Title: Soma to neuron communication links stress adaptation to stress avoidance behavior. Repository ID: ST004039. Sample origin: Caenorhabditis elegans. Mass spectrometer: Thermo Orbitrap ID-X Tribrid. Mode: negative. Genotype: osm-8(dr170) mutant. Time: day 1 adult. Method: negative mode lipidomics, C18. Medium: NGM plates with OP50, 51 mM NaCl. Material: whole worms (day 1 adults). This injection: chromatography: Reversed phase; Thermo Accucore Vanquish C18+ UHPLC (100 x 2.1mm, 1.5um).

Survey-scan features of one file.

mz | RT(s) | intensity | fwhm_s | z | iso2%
313.0785 | 1204 | 2.6e5 | 8 | - | -
265.1480 | 1204 | 4.8e4 | 70 | - | -
777.5913 | 1204 | 4.5e4 | 41 | 1 | -
1077.8254 | 1204 | 4.3e4 | 15 | - | -
1016.8041 | 1205 | 1.4e5 | 17 | 1 | -
966.7884 | 1205 | 8.4e4 | 8 | 1 | -
283.2540 | 1205 | 6.0e4 | 66 | - | -
325.1293 | 1205 | 5.1e4 | 117 | - | -
595.5419 | 1205 | 4.7e4 | 86 | - | -
485.2755 | 1205 | 3.8e4 | 56 | - | -
255.1536 | 1205 | 3.7e4 | 64 | - | -
998.8058 | 1207 | 8.8e4 | 15 | - | -
283.2560 | 1207 | 6.5e4 | 58 | - | -
339.3267 | 1207 | 4.3e4 | 82 | - | -
403.3066 | 1207 | 4.1e4 | 92 | - | -
507.5145 | 1208 | 2.4e5 | 8 | - | -
521.5302 | 1208 | 1.0e5 | 11 | 1 | -
332.1433 | 1208 | 4.2e4 | 20 | - | -
257.2122 | 1208 | 4.0e4 | 39 | - | -
300.1533 | 1208 | 3.7e4 | 59 | - | -
968.8039 | 1211 | 1.9e5 | 8 | 1 | -
285.2712 | 1211 | 1.4e5 | 85 | - | -
311.2956 | 1211 | 1.0e5 | 94 | - | -
464.3311 | 1211 | 3.9e4 | 38 | - | -
389.2914 | 1213 | 9.9e4 | 130 | 1 | 85
1018.8199 | 1214 | 1.9e5 | 6 | 1 | -
325.3112 | 1214 | 4.6e4 | 169 | - | -
255.2242 | 1214 | 4.1e4 | 46 | - | -
393.1765 | 1214 | 3.9e4 | 20 | - | -
978.4626 | 1216 | 2.6e5 | 6 | - | -
611.5438 | 1216 | 1.7e5 | 6 | - | -
752.7131 | 1216 | 1.3e5 | 6 | - | -
299.2017 | 1216 | 9.2e4 | 85 | - | -
702.5967 | 1216 | 5.6e4 | 29 | - | -
728.5598 | 1216 | 4.1e4 | 60 | - | -
529.4626 | 1217 | 4.2e4 | 73 | - | -
367.0385 | 1217 | 3.8e4 | 42 | - | -
1006.8194 | 1219 | 1.6e5 | 6 | 1 | -
1036.8304 | 1219 | 9.0e4 | 14 | 1 | -
441.2128 | 1219 | 3.8e4 | 30 | - | -
418.3253 | 1220 | 5.7e4 | 42 | - | -
950.7078 | 1222 | 5.2e4 | 8 | - | -
473.2178 | 1222 | 4.0e4 | 83 | - | -
1020.8344 | 1224 | 1.0e5 | 17 | 1 | -
1076.8235 | 1225 | 1.3e5 | 8 | 1 | -
955.7807 | 1225 | 8.2e4 | 9 | 1 | -
387.9558 | 1225 | 3.7e4 | 56 | - | -
1024.8298 | 1227 | 1.5e5 | 8 | 1 | -
701.5939 | 1227 | 8.8e4 | 38 | - | -
314.0099 | 1227 | 7.6e4 | 38 | - | -
468.2815 | 1227 | 7.1e4 | 83 | - | -
283.2728 | 1227 | 5.7e4 | 63 | - | -
283.2744 | 1227 | 5.4e4 | 69 | - | -
290.9688 | 1228 | 2.2e5 | 52 | - | -
537.3468 | 1228 | 1.1e5 | 145 | - | -
938.7080 | 1228 | 4.9e4 | 12 | - | -
369.2829 | 1230 | 1.3e5 | 75 | - | -
1078.8384 | 1230 | 9.9e4 | 6 | - | -
305.2485 | 1230 | 4.3e4 | 38 | - | -
328.0256 | 1230 | 4.2e4 | 57 | - | -
255.2239 | 1230 | 3.8e4 | 28 | - | -
613.5594 | 1230 | 3.7e4 | 51 | - | -
1022.8502 | 1231 | 9.4e4 | 12 | 1 | -
1038.8452 | 1231 | 7.0e4 | 6 | - | -
429.3041 | 1231 | 4.4e4 | 63 | - | -
283.2546 | 1233 | 5.5e4 | 30 | - | -
549.5615 | 1233 | 5.5e4 | 30 | - | -
463.3280 | 1234 | 1.3e5 | 118 | - | -
535.5459 | 1234 | 5.2e4 | 9 | - | -
538.3493 | 1234 | 4.4e4 | 84 | - | -
775.6124 | 1235 | 2.3e5 | 60 | 1 | 23
347.2631 | 1235 | 4.2e4 | 67 | - | -
385.3142 | 1237 | 8.4e4 | 103 | - | -
953.7272 | 1237 | 7.5e4 | 7 | - | -
1010.8503 | 1238 | 1.4e5 | 8 | 1 | -
463.3457 | 1240 | 5.8e4 | 43 | - | -
932.8280 | 1241 | 1.3e5 | 5 | 1 | -
451.3247 | 1241 | 6.2e4 | 70 | - | -
258.0231 | 1241 | 6.1e4 | 58 | - | -
983.8120 | 1242 | 1.3e5 | 9 | 1 | -
940.7228 | 1242 | 3.8e4 | 6 | - | -
311.2057 | 1250 | 5.3e4 | 49 | - | -
937.5381 | 1251 | 6.0e4 | 4 | - | -
916.8330 | 1252 | 6.6e4 | 4 | 1 | -
287.9835 | 1252 | 3.7e4 | 31 | - | -
387.0260 | 1253 | 7.5e4 | 40 | - | -
927.7654 | 1253 | 3.9e4 | 4 | - | -
960.8588 | 1254 | 7.6e4 | 4 | 1 | -
1011.8435 | 1255 | 7.8e4 | 7 | 1 | -
283.2555 | 1255 | 5.4e4 | 12 | - | -
901.7493 | 1259 | 5.7e4 | 4 | 1 | -
915.7649 | 1262 | 8.8e4 | 4 | 1 | -
341.1455 | 1262 | 4.9e4 | 48 | - | -
263.9399 | 1262 | 5.5e4 | 45 | - | -
944.8640 | 1264 | 5.1e4 | 3 | 1 | -
283.2551 | 1268 | 5.0e4 | 15 | - | -
917.7806 | 1269 | 4.0e4 | 4 | 1 | -
288.0068 | 1270 | 4.2e4 | 8 | - | -
283.2766 | 1270 | 3.8e4 | 5 | - | -
289.0343 | 1271 | 8.3e4 | 52 | - | -
929.7807 | 1271 | 7.7e4 | 4 | 1 | -
283.2547 | 1271 | 5.1e4 | 18 | - | -
943.7957 | 1273 | 1.3e5 | 3 | 1 | 25
287.9836 | 1273 | 4.5e4 | 8 | - | -
340.2103 | 1273 | 3.9e4 | 13 | - | -
368.2416 | 1274 | 6.7e4 | 28 | - | -
305.9868 | 1275 | 7.2e4 | 42 | - | -
957.8116 | 1276 | 7.3e4 | 5 | 1 | 24
289.0306 | 1277 | 1.2e5 | 55 | - | -
294.1790 | 1277 | 8.2e4 | 94 | - | -
286.0361 | 1277 | 6.9e4 | 51 | - | -
931.7963 | 1277 | 6.4e4 | 3 | 1 | -
290.0290 | 1278 | 4.2e4 | 39 | - | -
250.1448 | 1278 | 4.8e4 | 179 | - | -
283.2558 | 1278 | 4.4e4 | 4 | - | -
934.7709 | 1278 | 4.2e4 | 5 | 1 | -
288.0025 | 1279 | 6.0e4 | 13 | - | -
283.2738 | 1279 | 5.7e4 | 23 | - | -
287.9846 | 1279 | 5.7e4 | 16 | - | -
283.2557 | 1280 | 5.3e4 | 3 | - | -
289.9982 | 1281 | 1.5e5 | 206 | - | -
960.7864 | 1281 | 4.0e4 | 9 | 1 | -
310.2024 | 1282 | 2.4e5 | 93 | - | -
350.0097 | 1282 | 1.8e5 | 48 | - | -
289.9926 | 1282 | 2.0e5 | 166 | - | -
971.8270 | 1283 | 6.4e4 | 5 | 1 | 37
974.8016 | 1283 | 5.7e4 | 4 | 1 | 35
512.2444 | 1284 | 5.3e4 | 13 | - | -
283.2557 | 1284 | 4.7e4 | 2 | - | -
484.2131 | 1284 | 4.4e4 | 15 | - | -
301.9735 | 1284 | 4.1e4 | 20 | - | -
1018.6572 | 1285 | 1.5e5 | 3 | 1 | 23
287.9843 | 1286 | 5.4e4 | 19 | - | -
959.8271 | 1287 | 4.1e4 | 4 | 1 | 41
287.9904 | 1289 | 1.7e5 | 6 | - | -
988.8178 | 1291 | 5.7e4 | 3 | 1 | -
353.1966 | 1292 | 6.2e4 | 173 | - | -
301.9735 | 1292 | 4.8e4 | 18 | - | -
352.2128 | 1292 | 4.6e4 | 89 | - | -
283.2558 | 1293 | 3.8e4 | 4 | - | -
311.1864 | 1293 | 1.4e5 | 174 | - | -
1046.6887 | 1293 | 6.0e4 | 4 | 1 | 28
314.0099 | 1293 | 4.0e4 | 20 | - | -
1194.0110 | 1294 | 5.2e4 | 6 | - | -
283.2559 | 1294 | 4.7e4 | 7 | - | -
976.8173 | 1294 | 4.2e4 | 4 | 1 | -
432.9534 | 1295 | 9.9e4 | 143 | - | -
474.9640 | 1295 | 5.4e4 | 124 | 1 | -
263.9497 | 1296 | 2.2e5 | 56 | - | -
1195.0145 | 1296 | 4.0e4 | 7 | 1 | -
990.8328 | 1297 | 5.8e4 | 5 | 1 | -
341.9658 | 1298 | 1.2e5 | 73 | - | -
265.9468 | 1298 | 8.3e4 | 48 | - | -
256.9632 | 1298 | 4.5e4 | 33 | - | -
283.2724 | 1300 | 5.9e4 | 17 | - | -
255.2402 | 1300 | 3.7e4 | 14 | - | -
292.1918 | 1301 | 1.2e5 | 296 | - | -
283.2540 | 1301 | 5.9e4 | 22 | - | -
257.9472 | 1302 | 4.7e4 | 97 | - | -
270.2519 | 1304 | 5.0e4 | 88 | - | -
1222.0430 | 1304 | 1.2e5 | 7 | 1 | 43
372.9716 | 1304 | 7.4e4 | 96 | - | -
283.2605 | 1305 | 1.6e5 | 7 | - | -
1004.8491 | 1305 | 3.9e4 | 9 | - | -
283.2563 | 1305 | 7.0e4 | 7 | - | -
255.1537 | 1306 | 4.0e4 | 55 | - | -
1018.8645 | 1306 | 4.2e4 | 5 | 1 | 36
283.2743 | 1306 | 7.7e4 | 19 | - | -
255.2414 | 1307 | 4.1e4 | 18 | - | -
473.2179 | 1307 | 5.0e4 | 159 | - | -
291.9683 | 1307 | 4.4e4 | 48 | - | -
255.2367 | 1307 | 6.2e4 | 3 | - | -
468.2815 | 1308 | 3.7e4 | 37 | - | -
277.1808 | 1308 | 1.6e5 | 280 | - | -
283.2733 | 1309 | 6.5e4 | 13 | - | -
1307.1406 | 1311 | 4.1e4 | 3 | 1 | 60
1250.0738 | 1312 | 1.3e5 | 6 | 1 | 40
283.2542 | 1314 | 6.3e4 | 7 | - | -
299.2016 | 1315 | 1.0e5 | 221 | - | -
283.2547 | 1315 | 5.5e4 | 11 | - | -
339.1997 | 1316 | 4.1e4 | 122 | - | -
283.2561 | 1317 | 5.6e4 | 4 | - | -
287.9848 | 1317 | 3.9e4 | 14 | - | -
347.2630 | 1318 | 4.6e4 | 91 | - | -
275.1652 | 1318 | 5.1e4 | 75 | - | -
1278.1053 | 1321 | 5.6e4 | 7 | 1 | 39
283.2547 | 1323 | 5.6e4 | 16 | - | -
523.2085 | 1323 | 5.4e4 | 82 | - | -
257.2399 | 1324 | 6.9e4 | 179 | - | -
283.2545 | 1324 | 5.5e4 | 8 | - | -
301.2172 | 1330 | 6.4e4 | 186 | - | -
283.2563 | 1331 | 6.9e4 | 5 | - | -
417.3219 | 1334 | 1.6e5 | 278 | - | -
391.3057 | 1334 | 9.4e4 | 223 | - | -
346.2597 | 1338 | 1.9e5 | 205 | - | -
418.3254 | 1338 | 4.8e4 | 120 | - | -
265.1480 | 1339 | 6.3e4 | 270 | - | -
283.2563 | 1339 | 5.5e4 | 3 | - | -
417.3403 | 1339 | 3.8e4 | 94 | - | -
283.2739 | 1341 | 6.4e4 | 43 | - | -
